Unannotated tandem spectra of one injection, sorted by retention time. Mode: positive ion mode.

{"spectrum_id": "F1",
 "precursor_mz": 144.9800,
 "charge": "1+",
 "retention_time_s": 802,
 "ions": [[144.9822, 51], [121.9661, 999], [103.9556, 106], [62.9294, 220]]}

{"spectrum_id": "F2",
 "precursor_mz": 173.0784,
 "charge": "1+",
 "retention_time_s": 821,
 "ions": [[173.0785, 999], [158.1139, 26], [90.9767, 203], [80.1103, 25]]}

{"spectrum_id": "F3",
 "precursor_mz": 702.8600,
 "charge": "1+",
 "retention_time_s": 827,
 "ions": [[362.9269, 106], [294.9390, 40], [226.9516, 999], [158.9641, 630], [90.9766, 512]]}

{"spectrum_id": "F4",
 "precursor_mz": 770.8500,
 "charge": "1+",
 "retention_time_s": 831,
 "ions": [[430.9114, 48], [362.9272, 153], [294.9393, 24], [226.9515, 999], [158.9641, 610], [90.9767, 554]]}

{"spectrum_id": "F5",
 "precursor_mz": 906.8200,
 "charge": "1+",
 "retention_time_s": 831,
 "ions": [[430.9140, 47], [362.9254, 149], [226.9517, 999], [202.8228, 26], [158.9643, 644], [90.9766, 403], [73.9772, 21]]}

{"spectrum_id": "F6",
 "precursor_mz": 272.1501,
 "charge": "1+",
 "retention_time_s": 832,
 "ions": [[272.1486, 999], [254.1391, 69], [231.1251, 176], [230.1408, 290], [213.1133, 125], [189.1131, 157], [150.1033, 38], [148.0869, 524], [124.0872, 227], [84.0445, 65]]}

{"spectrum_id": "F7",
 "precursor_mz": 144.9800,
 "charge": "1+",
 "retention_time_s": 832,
 "ions": [[144.9821, 53], [121.9661, 999], [103.9555, 101], [62.9294, 211]]}

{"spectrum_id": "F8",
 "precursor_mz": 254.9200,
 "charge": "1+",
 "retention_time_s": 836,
 "ions": [[213.1142, 76], [212.2354, 103], [194.1196, 77], [80.9480, 999], [59.0608, 56]]}

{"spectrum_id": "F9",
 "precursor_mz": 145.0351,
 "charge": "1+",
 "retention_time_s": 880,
 "ions": [[145.0353, 24], [122.0192, 999], [121.9661, 295], [104.0087, 23], [103.9555, 24], [102.9703, 30], [97.0077, 85], [84.9597, 134], [62.9295, 46]]}

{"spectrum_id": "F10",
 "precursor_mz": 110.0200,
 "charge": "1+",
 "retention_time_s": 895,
 "ions": [[96.0095, 118], [87.0042, 999]]}

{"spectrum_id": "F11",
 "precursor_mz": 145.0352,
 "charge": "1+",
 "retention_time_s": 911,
 "ions": [[122.0193, 999], [121.9666, 87], [120.9807, 20], [102.9704, 69], [97.0077, 106], [84.9598, 324], [62.9294, 35]]}

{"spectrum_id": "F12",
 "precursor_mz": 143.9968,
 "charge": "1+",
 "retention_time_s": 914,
 "ions": [[122.0192, 261], [121.9663, 26], [120.9808, 90], [120.0236, 216], [102.9703, 201], [97.0077, 79], [84.9598, 999], [56.9652, 25]]}

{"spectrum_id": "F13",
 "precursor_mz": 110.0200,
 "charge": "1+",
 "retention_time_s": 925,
 "ions": [[96.0096, 51], [87.0285, 45], [87.0040, 999], [77.9990, 43], [77.0865, 44], [76.0482, 48], [72.9375, 67], [67.0545, 46], [55.9385, 37]]}

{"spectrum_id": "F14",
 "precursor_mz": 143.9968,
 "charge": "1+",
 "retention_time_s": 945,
 "ions": [[122.0192, 244], [120.9808, 87], [120.0236, 236], [102.9703, 222], [97.0076, 92], [84.9598, 999]]}

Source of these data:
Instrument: Q Exactive
Sample: run type: blank
Study: Fecal characterization test dataset
